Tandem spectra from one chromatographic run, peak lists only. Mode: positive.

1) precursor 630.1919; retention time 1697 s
373.1224: 100
595.1572: 79
371.0968: 56
447.1240: 50
372.1170: 40
223.0780: 29
612.5033: 26
225.0961: 22
613.2134: 20
224.0839: 18

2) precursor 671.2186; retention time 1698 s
573.4918: 100
653.5524: 81
652.5920: 73
506.2251: 60
654.2510: 53
611.2562: 47
613.2450: 45
625.6459: 33
572.6030: 31
589.4391: 31

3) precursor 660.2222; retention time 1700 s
373.0556: 100
375.0661: 58
597.0905: 47
374.0795: 46
449.1743: 39
357.0281: 32
447.0670: 32
359.0113: 25
224.9527: 23
371.0203: 21

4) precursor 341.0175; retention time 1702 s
285.2370: 100
324.9790: 79
323.2395: 60
267.2119: 56
97.0584: 37
281.3154: 36
95.1055: 28
326.0699: 27
109.0991: 20
299.2077: 20

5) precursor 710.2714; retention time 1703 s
371.1351: 100
665.3219: 62
692.2312: 62
693.1893: 57
647.4960: 52
525.5184: 50
580.5776: 34
223.0687: 29
650.4435: 29
355.0923: 28

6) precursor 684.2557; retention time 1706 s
359.0280: 100
341.0173: 65
355.0696: 62
221.0837: 41
149.0446: 33
225.0424: 32
429.0880: 32
285.0097: 20
239.0943: 18
299.0612: 15

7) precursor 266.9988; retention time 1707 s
266.9990: 100
250.9673: 2

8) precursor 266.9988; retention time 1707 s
249.2209: 100
231.2232: 29
211.1420: 24
221.1790: 19
169.1496: 15
239.2268: 13
250.1684: 10
151.1329: 10
193.1551: 9
155.1452: 8

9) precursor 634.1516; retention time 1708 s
633.2183: 100
634.2105: 51

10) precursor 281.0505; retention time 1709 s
263.1823: 100
239.0227: 32
245.1283: 23
223.0320: 15
221.0510: 14
225.0574: 11
123.1185: 10
237.1176: 8
207.0671: 7
262.3028: 6

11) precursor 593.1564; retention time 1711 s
355.1041: 100
575.4879: 59
584.9147: 21
576.9796: 20
574.5387: 18
195.0276: 13
548.3947: 12
463.3792: 11
505.3991: 11
533.5703: 10

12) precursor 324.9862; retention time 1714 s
307.2092: 100
280.2365: 22
306.2224: 22
279.1977: 20
267.2495: 17
265.1708: 14
308.2412: 11
251.1411: 9
249.2671: 9
293.1770: 8

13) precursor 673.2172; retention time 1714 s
655.5149: 100
657.0826: 59
613.1121: 38
638.1114: 37
449.3713: 33
508.2915: 27
387.3916: 26
575.5867: 24
543.4070: 21
335.3145: 20

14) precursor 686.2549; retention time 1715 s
431.0920: 100
429.1246: 48
430.1381: 32
545.5301: 26
668.5351: 25
355.1416: 24
630.3971: 18
357.1567: 14
371.1752: 13
669.5731: 11

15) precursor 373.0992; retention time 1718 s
287.0063: 100
357.0671: 48
285.0094: 23
268.9960: 18
286.0099: 17
266.9978: 7
283.2643: 6
301.0579: 6
283.0474: 6
270.9729: 4

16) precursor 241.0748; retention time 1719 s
223.1275: 100
205.0953: 18
181.0594: 12
195.2366: 7
199.1301: 7
135.0967: 6
224.1202: 4
127.0942: 4
123.1446: 4
149.1412: 4

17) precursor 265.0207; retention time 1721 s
247.1847: 100
229.1642: 14
207.0811: 13
149.0785: 13
123.1568: 12
223.1343: 12
219.0997: 11
205.2322: 10
246.3116: 10
167.0802: 8

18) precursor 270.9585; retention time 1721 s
158.1537: 100
193.0234: 8
159.1570: 8
267.0361: 6
231.0343: 5

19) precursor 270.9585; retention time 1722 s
253.1566: 100
159.1952: 41
254.2377: 23
211.2211: 18
235.2729: 13
197.0108: 10
229.1355: 9
225.0382: 7
213.2290: 7
154.8437: 5

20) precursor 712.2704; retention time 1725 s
694.4756: 100
631.6027: 40
571.5657: 33
652.5950: 27
667.5767: 25
649.5656: 23
595.1186: 21
371.1131: 21
648.6133: 20
695.4487: 19

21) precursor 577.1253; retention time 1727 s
355.0702: 100
221.0709: 81
559.4931: 71
281.0943: 45
560.4526: 37
489.1519: 32
415.1056: 28
558.6492: 27
519.4161: 15
541.6381: 12

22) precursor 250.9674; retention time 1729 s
233.1768: 100
174.9833: 71
215.1689: 36
117.1552: 35
191.0904: 28
209.1385: 22
193.0853: 19
205.0122: 16
177.1413: 12
210.0095: 12

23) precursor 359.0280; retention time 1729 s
289.0037: 100
287.0065: 86
288.0060: 38
270.9941: 17
268.9960: 12
269.9962: 9
286.0098: 7
182.8648: 3
243.1526: 3
343.4007: 3

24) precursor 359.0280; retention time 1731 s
341.2784: 100
271.1072: 53
269.0046: 29
314.2315: 25
267.3208: 10
342.2018: 9
269.9868: 8
289.0466: 6
296.3496: 6
295.7292: 6

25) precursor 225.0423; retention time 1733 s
209.0284: 100
211.0080: 62
105.0333: 15
197.0963: 13
216.9830: 11
207.1499: 10
123.9070: 5
135.9974: 4
151.0781: 4
207.1346: 4

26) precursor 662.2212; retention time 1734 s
375.0988: 100
373.1117: 55
449.1517: 51
374.1594: 51
599.1975: 50
376.1474: 43
359.0982: 34
225.0918: 31
451.1666: 30
377.2072: 28

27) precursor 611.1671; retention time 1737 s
356.0701: 100
355.0692: 65
221.0837: 25
285.0095: 23
149.0446: 19
286.0094: 17
300.0624: 16
299.0612: 16
281.0508: 14
222.0845: 14

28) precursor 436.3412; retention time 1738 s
100.1121: 100
98.9842: 57
149.0230: 29
392.2318: 8
314.9619: 7
109.1027: 7
102.0836: 6
94.0301: 6
255.8235: 6
181.9924: 5

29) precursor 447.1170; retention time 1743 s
431.0592: 100
289.0901: 17
141.0083: 12
343.0728: 6
429.3638: 5
307.1537: 5
335.1841: 4

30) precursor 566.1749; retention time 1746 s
521.1127: 100
503.3312: 27
548.3935: 26
297.0310: 26
281.0135: 25
299.0068: 23
460.9720: 21
222.9754: 12
506.3185: 10
478.2727: 9

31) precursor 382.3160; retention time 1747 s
103.0753: 100
339.3431: 5
119.0698: 5
229.8069: 4
307.0168: 3
101.9222: 3
328.8076: 3

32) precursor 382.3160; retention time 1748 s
103.0658: 100
175.0941: 49
364.3364: 26
337.2869: 21
365.3731: 8
322.2617: 4

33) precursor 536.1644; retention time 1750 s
299.0616: 100
281.0510: 84
149.0448: 72
344.9759: 37
415.0362: 14
167.0552: 14
221.0841: 13
359.0286: 12
326.9657: 10
341.0174: 10

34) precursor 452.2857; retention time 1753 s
407.2209: 100
434.2749: 55
435.2933: 25
389.2985: 9
392.1432: 9
394.1705: 7
395.1401: 5
417.3174: 5
258.2606: 5
411.2157: 4

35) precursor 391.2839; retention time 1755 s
279.0806: 100
148.9547: 88
113.0631: 41
261.0638: 30
233.0884: 20
166.9614: 17
289.1054: 11
85.1115: 9
141.1705: 9
373.2732: 8

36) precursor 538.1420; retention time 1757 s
521.1479: 100
505.1074: 36
520.5399: 19
283.0190: 11
281.1279: 11
493.4460: 10
475.4002: 5
282.1119: 4
519.6083: 3
522.1017: 3

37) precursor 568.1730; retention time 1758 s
523.3434: 100
505.4702: 33
550.3892: 29
463.1468: 25
522.6738: 23
551.4240: 18
299.1041: 17
481.3264: 13
549.5931: 9
281.1228: 9

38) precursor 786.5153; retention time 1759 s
601.5393: 100
184.0490: 27
768.5425: 27
645.4919: 21
769.5730: 10
579.6055: 8
750.5640: 7
627.4999: 7
727.8079: 7
751.5707: 6

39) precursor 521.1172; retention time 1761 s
503.3198: 100
281.0027: 69
502.5474: 65
222.9601: 41
374.0571: 36
475.3146: 33
416.0114: 31
299.0130: 29
297.0596: 26
476.3462: 23

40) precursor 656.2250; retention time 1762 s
371.0658: 100
445.0487: 36
355.0755: 33
223.0225: 25
593.0767: 20
206.9666: 8
297.0057: 4
389.0741: 3

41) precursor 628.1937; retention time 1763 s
371.0440: 100
341.3186: 78
593.1074: 55
223.0305: 39
445.1412: 31
610.3904: 24
342.3272: 22
355.0831: 17
611.4050: 12
207.0223: 9

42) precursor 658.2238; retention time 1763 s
373.1279: 100
371.1055: 55
447.1754: 44
595.1150: 43
372.0799: 41
223.0841: 24
357.1064: 23
356.0989: 16
355.0710: 15
446.1713: 14

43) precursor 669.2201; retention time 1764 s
571.5936: 100
484.3488: 52
651.3279: 45
609.2895: 37
582.0686: 31
652.2234: 29
588.4973: 29
611.3334: 29
650.6104: 28
606.3239: 23

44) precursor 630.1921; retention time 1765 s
595.2213: 100
373.1516: 89
372.1554: 71
612.6431: 63
223.1214: 61
613.3975: 57
611.9398: 51
225.0709: 47
371.1701: 46
447.1924: 42

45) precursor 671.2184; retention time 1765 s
573.6404: 100
653.4572: 79
654.3603: 39
613.3029: 26
519.4321: 21
652.4650: 21
626.5317: 20
615.4839: 17
551.6578: 16
520.2858: 16

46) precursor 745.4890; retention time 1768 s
219.1266: 100
728.5389: 36
727.8115: 17
672.1688: 13
203.1658: 6
219.7831: 4
560.3805: 3

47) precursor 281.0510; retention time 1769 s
263.1957: 100
245.1367: 27
264.2636: 14
221.0777: 14
235.2556: 13
262.2356: 9
125.0935: 8
105.0402: 7
123.0618: 7
163.1872: 6

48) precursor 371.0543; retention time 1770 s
355.0862: 100
329.0486: 45
259.1855: 24
353.0210: 14
194.9706: 13
311.1093: 10
128.9599: 7
147.0693: 6
241.2376: 6
295.0739: 4

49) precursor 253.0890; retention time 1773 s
235.1511: 100
210.9931: 94
194.9920: 63
217.2533: 27
193.0431: 14
207.2545: 13
137.1351: 7
151.1295: 7
179.1661: 7
177.1768: 7

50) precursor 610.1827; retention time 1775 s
355.0694: 100
285.0093: 28
221.0838: 27
299.0615: 19
149.0446: 15
281.0510: 15
239.0946: 12
400.9842: 11
415.0356: 9
266.9987: 6

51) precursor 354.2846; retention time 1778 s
103.0893: 100
175.0914: 66
337.2599: 34
267.0064: 16
336.2806: 12
309.1801: 5

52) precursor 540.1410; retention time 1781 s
523.2265: 100
477.3470: 53
495.3394: 51
522.5204: 36
507.1251: 22
459.3363: 15
411.1825: 14
521.5031: 11
283.0555: 9
393.4363: 8

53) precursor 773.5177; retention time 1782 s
755.6124: 100
756.6702: 58
675.7205: 25
219.2045: 17
632.6096: 16
184.0945: 12
737.5538: 11
715.6068: 11
687.7025: 9
728.2325: 8

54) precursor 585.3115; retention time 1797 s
195.0263: 100
567.4117: 59
540.2706: 24
527.3088: 23
522.4409: 17
373.1277: 16
541.2256: 13
525.4066: 11
372.1995: 11
568.5640: 9

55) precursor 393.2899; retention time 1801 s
281.1584: 100
149.9907: 74
148.9622: 73
280.1593: 71
151.0418: 45
113.0887: 35
114.0996: 23
279.1148: 22
262.1720: 20
263.1212: 17

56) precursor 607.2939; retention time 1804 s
413.2872: 100
323.2463: 20
216.9651: 14
589.4619: 3
414.3947: 3

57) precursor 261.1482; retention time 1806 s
243.1637: 100
187.1623: 83
216.1197: 50
244.2076: 40
203.1270: 27
225.2215: 26
177.0103: 24
233.2369: 22
126.1676: 22
151.1604: 21

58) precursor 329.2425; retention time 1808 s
252.9224: 100
250.9480: 38
311.2406: 31
268.2401: 17
174.9474: 10
255.1708: 9
284.1783: 7
312.2270: 6
269.2045: 5
177.0049: 5

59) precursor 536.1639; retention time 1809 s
299.0615: 100
281.0509: 81
149.0447: 56
415.0362: 46
344.9758: 24
359.0280: 14
221.0840: 12
167.0552: 11
341.0175: 11
223.0630: 10

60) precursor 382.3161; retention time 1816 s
103.0754: 100
323.2256: 79
341.2360: 42
382.3143: 15
175.1321: 4
364.3389: 4
353.3639: 4

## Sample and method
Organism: Mus musculus
MS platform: LTQ Orbitrap Velos Pro
Preparation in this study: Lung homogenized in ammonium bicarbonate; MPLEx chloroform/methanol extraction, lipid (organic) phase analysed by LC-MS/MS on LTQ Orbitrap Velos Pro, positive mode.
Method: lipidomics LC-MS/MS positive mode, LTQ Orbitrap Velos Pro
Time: 7 days
Material: lung
Project: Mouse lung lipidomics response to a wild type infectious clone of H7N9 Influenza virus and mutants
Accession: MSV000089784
